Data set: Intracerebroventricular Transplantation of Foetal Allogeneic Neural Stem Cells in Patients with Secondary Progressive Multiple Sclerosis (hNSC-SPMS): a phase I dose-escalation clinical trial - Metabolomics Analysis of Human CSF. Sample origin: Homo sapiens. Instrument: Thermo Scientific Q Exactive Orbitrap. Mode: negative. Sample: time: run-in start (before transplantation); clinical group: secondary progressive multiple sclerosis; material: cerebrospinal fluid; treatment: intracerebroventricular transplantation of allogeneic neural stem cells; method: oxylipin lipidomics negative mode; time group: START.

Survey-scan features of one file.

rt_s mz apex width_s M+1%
337 461.384 1.1e5 3 -
337 654.091 1.0e5 2 -
337 120.960 7.0e4 3 -
337 120.942 6.8e4 3 -
338 112.984 3.1e5 6 -
338 281.016 3.0e5 2 -
338 431.123 2.8e5 2 -
338 549.131 2.4e5 2 48
338 460.842 2.3e5 2 41
338 115.405 2.3e5 2 -
338 639.128 2.1e5 3 -
338 208.976 1.9e5 2 -
338 120.825 1.9e5 2 -
338 546.132 1.5e5 2 -
338 139.006 1.3e5 6 -
338 301.006 1.2e5 2 -
338 357.014 1.1e5 2 -
338 323.221 1.1e5 5 -
338 283.994 1.1e5 2 -
338 340.000 1.0e5 3 -
338 506.805 1.0e5 4 -
338 375.060 9.5e4 2 -
338 537.133 2.1e5 3 -
338 461.398 1.7e5 3 -
338 377.003 1.3e5 2 -
338 635.055 1.2e5 2 -
338 226.987 1.1e5 2 -
338 103.039 9.9e4 2 -
338 579.180 8.5e4 4 -
338 355.032 8.0e4 3 -
338 560.149 1.0e5 3 -
339 529.104 2.3e5 3 -
339 538.131 6.4e4 3 -
339 530.136 5.7e4 2 -
339 449.044 2.3e5 2 -
339 509.315 1.6e5 3 -
339 525.077 1.2e5 2 -
339 495.048 1.0e5 1 -
339 537.078 7.7e4 2 -
340 367.264 8.8e4 2 -
341 136.047 2.9e5 2 -
341 581.050 2.5e5 2 52
341 509.010 2.4e5 1 -
341 285.065 2.4e5 2 -
341 672.148 2.3e5 2 62
341 312.500 1.9e5 1 -
341 164.819 1.8e5 1 -
341 490.996 1.7e5 1 -
341 211.046 1.5e5 2 -
341 225.007 1.5e5 2 -
341 243.053 1.5e5 1 -
341 133.068 1.2e5 2 -
341 241.039 1.2e5 2 -
341 340.204 1.2e5 2 -
341 717.107 9.6e4 2 73
341 169.033 9.5e4 1 -
341 734.096 8.5e4 1 -
341 422.190 8.2e4 2 -
341 150.988 7.6e4 2 -
341 697.170 7.1e4 2 -
341 238.672 6.0e4 4 -
341 283.086 5.9e4 2 -
341 222.679 5.6e4 5 -
341 162.893 4.7e4 3 -
341 117.927 4.5e4 2 -
341 128.034 4.2e4 3 -
341 167.019 2.5e5 2 -
341 227.022 1.2e5 1 -
341 210.066 1.1e5 2 -
341 745.118 1.0e5 3 -
341 499.365 9.6e4 2 -
341 583.027 7.7e4 1 -
341 432.032 5.7e4 2 -
341 565.016 4.0e4 2 -
342 207.087 4.6e4 2 -
342 165.261 1.5e5 2 -
342 313.657 1.5e5 2 25
342 239.445 4.6e4 4 -
342 508.314 4.6e4 3 47
342 238.677 2.7e4 2 -
343 312.506 8.7e4 2 -
343 164.821 8.1e4 2 -
343 460.092 3.8e4 3 -
343 222.683 3.0e4 3 -
343 505.940 2.8e4 2 -
343 505.925 3.1e4 2 -
343 544.153 2.3e4 3 -
343 148.818 2.6e4 2 -
343 411.158 2.4e4 2 -
343 156.980 2.3e4 4 -
344 521.137 1.8e5 2 38
344 613.076 1.2e5 2 58
344 785.055 7.1e4 3 64
344 789.051 2.8e4 2 -
344 433.029 2.8e4 4 -
344 101.932 2.3e4 3 -
344 750.078 2.5e4 1 -
344 795.148 1.6e5 2 81
344 113.034 2.0e4 4 -
345 659.027 1.4e5 3 60
345 669.121 8.6e4 2 58
345 734.065 8.5e4 5 -
345 375.024 2.5e4 3 -
345 597.080 1.2e5 2 54
345 133.039 9.7e4 4 -
345 168.102 2.2e4 2 -
346 589.070 1.2e5 2 47
346 771.116 9.4e4 2 -
346 772.118 7.5e4 2 73
346 686.115 3.6e4 2 -
346 669.459 2.8e4 2 -
346 537.096 2.6e5 3 42
346 701.166 2.5e5 3 60
346 695.166 1.7e5 2 -
346 699.149 1.5e5 2 43
346 347.011 1.4e5 2 -
346 423.009 1.4e5 3 35
346 304.964 1.3e5 3 -
346 710.166 1.3e5 3 -
346 465.056 1.1e5 3 34
346 681.151 9.2e4 2 59
346 703.142 6.3e4 2 -
346 739.192 6.3e4 2 -
346 350.970 5.9e4 1 -
346 725.177 5.5e4 1 -
346 680.155 5.0e4 2 -
346 704.142 4.9e4 3 -
346 414.997 4.3e4 2 -
346 274.972 4.1e4 2 -
346 393.017 4.1e4 2 -
346 232.924 3.7e4 2 -
346 453.038 3.4e4 2 -
346 477.343 3.1e4 2 -
346 642.016 2.4e4 2 -
346 727.178 2.2e4 2 -
346 711.166 1.0e5 2 69
346 389.058 6.7e4 2 -
346 715.182 4.8e4 3 -
346 754.191 3.0e4 2 -
346 625.167 2.5e4 1 -
346 340.982 2.0e4 1 -
347 164.818 1.4e5 2 -
347 571.111 7.1e4 2 45
347 415.092 4.9e4 2 -
347 391.091 2.4e4 2 -
347 719.149 3.0e5 3 -
347 721.148 2.5e5 2 52
347 720.150 2.5e5 2 -
347 167.019 7.0e4 4 -
347 746.167 6.2e4 2 58
347 522.327 5.9e4 4 50
347 211.046 5.4e4 3 -
347 242.061 4.5e4 6 -
347 301.006 3.6e4 3 -
347 171.077 3.0e4 4 -
347 343.053 2.6e4 2 -
347 210.066 7.8e4 4 -
347 773.205 6.6e4 2 53
348 582.049 1.1e5 5 -
348 491.998 5.1e4 4 -
348 150.988 4.0e4 5 -
348 169.034 3.6e4 4 -
348 770.133 3.4e4 2 -
348 734.096 1.2e5 2 59
348 756.115 1.0e5 2 68
348 492.996 4.4e4 4 -
348 403.307 4.2e4 1 -
348 735.064 4.0e4 5 -
348 755.133 3.8e4 2 -
348 269.212 3.4e4 4 -
348 198.088 2.9e4 2 -
348 255.233 1.3e5 3 -
348 447.064 1.2e5 4 43
348 357.014 1.0e5 4 27
348 115.014 2.8e4 8 -
348 565.109 2.5e4 2 -
349 165.261 1.4e5 3 -
349 149.198 4.2e4 3 -
349 667.142 2.3e5 3 46
349 685.152 1.5e5 2 70
349 223.376 9.6e4 3 -
349 723.125 8.7e4 2 45
349 239.446 8.2e4 3 -
349 722.128 7.6e4 2 -
349 721.126 7.5e4 2 -
349 227.022 6.6e4 4 -
349 283.086 5.8e4 5 -
349 159.040 4.4e4 13 -
349 210.113 2.5e4 3 -
349 581.049 2.5e5 4 -
349 793.170 1.6e5 2 74
349 490.997 1.2e5 5 -
349 583.047 8.8e4 4 43
350 715.126 2.0e5 2 55
350 797.127 1.6e5 2 54
350 761.151 1.0e5 2 64
350 581.105 5.6e4 2 -
350 243.053 5.6e4 5 -
350 625.149 1.8e5 2 56
350 579.070 1.5e5 3 54
350 565.016 4.0e4 4 -
351 657.159 1.9e5 21 -
351 655.066 8.7e4 3 67
351 729.087 2.7e4 3 -
351 735.064 5.2e4 2 -
351 713.055 4.1e4 2 -
351 144.066 2.9e4 6 -
351 160.014 2.3e4 3 -
352 519.103 2.8e5 2 50
352 654.087 1.5e5 5 -
352 133.059 2.0e4 1 -
353 779.116 1.7e5 3 76
353 173.035 2.0e4 2 -
353 658.159 7.5e4 23 -
353 653.087 2.2e5 5 -
353 283.264 1.4e5 2 -
353 773.206 5.3e4 4 -
353 767.208 4.0e4 2 -
353 146.060 2.4e4 3 -
353 211.072 2.2e4 2 -
353 216.089 2.1e4 3 -
354 752.195 6.8e4 2 -
354 753.195 5.5e4 2 65
354 129.032 4.0e4 8 -
354 127.039 2.3e4 4 -
354 196.072 2.1e4 3 -
354 719.150 1.9e5 4 63
354 568.089 9.9e4 3 -
354 655.087 9.1e4 4 -
354 563.129 7.0e4 2 -
354 156.019 2.2e4 5 -
354 141.029 2.2e4 5 -
354 774.207 3.9e4 3 -
354 747.170 3.3e4 3 -
354 768.188 2.7e4 2 -
354 187.051 2.3e4 4 -
355 220.072 2.5e4 6 -
355 297.153 2.3e4 9 -
355 256.120 2.2e4 4 -
356 449.313 5.1e4 4 -
356 191.057 2.5e4 5 -
356 126.018 2.4e4 4 -
356 224.104 2.6e4 30 -
357 491.359 7.1e4 6 39
357 115.014 2.8e4 8 -
357 270.154 2.6e4 4 -
357 225.160 2.3e4 3 -
357 228.114 2.2e4 5 -
357 767.532 4.4e4 3 -
357 741.516 3.3e4 2 -
357 265.156 3.0e4 22 -
357 425.364 2.8e4 2 -
357 275.151 2.5e4 6 -
357 159.019 2.5e4 4 -
358 114.074 2.0e4 4 -
358 563.468 4.1e4 2 -
359 781.548 5.4e4 3 -
359 208.097 2.8e4 18 -
359 256.130 2.4e4 12 -
359 795.564 5.0e4 3 -
359 769.547 4.0e4 2 -
359 473.400 3.7e4 2 -
360 225.007 2.0e4 2 -
361 263.140 2.3e4 5 -
361 153.030 2.1e4 6 -
361 122.011 2.1e4 5 -
361 126.018 2.6e4 14 -
361 193.072 2.0e4 3 -
362 272.151 2.6e4 13 -
362 120.008 2.2e4 10 -
362 211.073 2.3e4 17 -
362 224.093 2.3e4 5 -
362 213.124 2.3e4 13 -
362 128.012 2.2e4 7 -
363 196.072 2.5e4 15 -
363 618.478 6.8e4 4 42
363 591.463 2.6e4 2 -
363 149.054 2.4e4 10 -
363 226.119 2.4e4 10 -
363 141.030 2.1e4 5 -
364 497.093 3.4e4 30 -
364 228.078 2.3e4 10 -
364 108.008 2.5e4 7 -
364 511.234 2.4e4 5 -
364 150.074 2.2e4 6 -
364 159.040 5.1e4 6 -
364 294.146 4.1e4 13 -
364 233.129 2.7e4 10 -
364 227.103 2.6e4 38 -
364 263.140 2.4e4 2 -
364 233.093 2.0e4 5 -
365 141.055 2.1e4 2 -
366 222.078 2.2e4 2 -
366 134.011 2.6e4 12 -
366 176.071 2.6e4 13 -
366 228.114 2.6e4 12 -
366 201.066 2.4e4 8 -
367 115.014 2.7e4 34 -
367 193.073 2.2e4 8 -
367 117.008 2.0e4 5 -
367 172.038 2.2e4 3 -
368 252.135 2.2e4 12 -
369 215.057 2.5e4 7 -
369 223.376 2.4e4 2 -
369 165.261 2.2e4 2 -
370 156.019 2.4e4 34 -
370 179.045 2.6e4 29 -
370 145.059 2.1e4 3 -
371 189.041 2.3e4 5 -
371 132.032 2.1e4 3 -
371 222.078 2.1e4 5 -
371 119.043 2.3e4 7 -
371 160.062 2.3e4 7 -
371 214.108 2.1e4 4 -
371 136.076 2.0e4 5 -
371 168.019 2.0e4 7 -
372 220.072 2.4e4 9 -
372 225.088 2.2e4 3 -
372 229.073 2.2e4 15 -
372 267.135 2.2e4 3 -
373 214.062 2.5e4 8 -
373 209.083 2.6e4 3 -
374 172.038 2.7e4 10 -
374 447.064 2.6e4 5 -
374 233.093 2.4e4 5 -
374 215.009 2.4e4 5 -
374 166.069 2.2e4 3 -
374 117.008 2.2e4 8 -
375 112.075 2.3e4 5 -
375 115.919 2.2e4 8 -
376 161.054 2.0e4 4 -
376 155.090 2.8e4 32 -
376 233.129 2.6e4 6 -
377 174.041 2.4e4 22 -
377 191.101 2.1e4 5 -
377 141.030 2.1e4 6 -
378 157.086 2.2e4 3 -
378 142.015 2.2e4 3 -
378 166.069 2.0e4 3 -
378 153.029 2.0e4 2 -
379 242.055 2.6e4 18 -
379 119.043 2.5e4 14 -
379 186.041 2.3e4 3 -
379 148.059 2.0e4 4 -
379 225.088 2.0e4 3 -
379 511.234 2.6e4 24 -
379 120.008 2.3e4 3 -
379 202.073 2.2e4 9 -
379 209.083 2.2e4 14 -
380 272.151 3.2e4 16 -
380 202.108 3.1e4 31 -
380 225.160 2.5e4 22 -
380 411.158 2.1e4 4 -
381 117.008 2.7e4 5 -
381 163.070 2.7e4 23 -
381 222.078 2.2e4 7 -
381 160.062 2.2e4 9 -
381 229.073 2.8e4 18 -
381 220.072 2.5e4 6 -
382 201.066 2.7e4 20 -
382 196.051 2.6e4 23 -
382 211.073 2.7e4 16 -
382 196.072 2.7e4 18 -
382 171.043 2.6e4 3 -
382 161.054 2.1e4 3 -
383 256.130 2.3e4 20 -
383 170.118 2.7e4 30 -
383 215.009 2.2e4 3 -
383 447.064 2.1e4 5 -
383 238.119 2.9e4 40 -
383 189.085 2.2e4 2 -
384 186.041 2.6e4 12 -
384 148.059 2.4e4 5 -
384 132.032 2.5e4 10 -
384 198.042 2.6e4 40 -
384 142.015 2.2e4 2 -
384 263.140 2.2e4 6 -
385 191.057 2.5e4 20 -
385 159.040 2.2e4 3 -
385 258.135 2.0e4 7 -
385 225.088 2.1e4 5 -
386 201.103 2.3e4 14 -
386 267.135 2.4e4 7 -
386 511.116 2.1e4 4 -
387 447.082 2.7e4 8 -
387 231.114 2.5e4 9 -
387 126.018 2.4e4 8 -
387 222.078 2.3e4 4 -
387 223.073 2.2e4 3 -
388 228.078 2.5e4 36 -
388 258.125 2.2e4 5 -
388 193.073 2.2e4 4 -
389 205.061 2.6e4 36 -
389 187.051 2.9e4 29 -
389 122.011 2.8e4 17 -
389 194.047 2.8e4 45 -
389 172.038 2.6e4 7 -
389 200.046 2.6e4 36 -
389 497.093 2.5e4 16 -
390 233.093 2.7e4 15 -
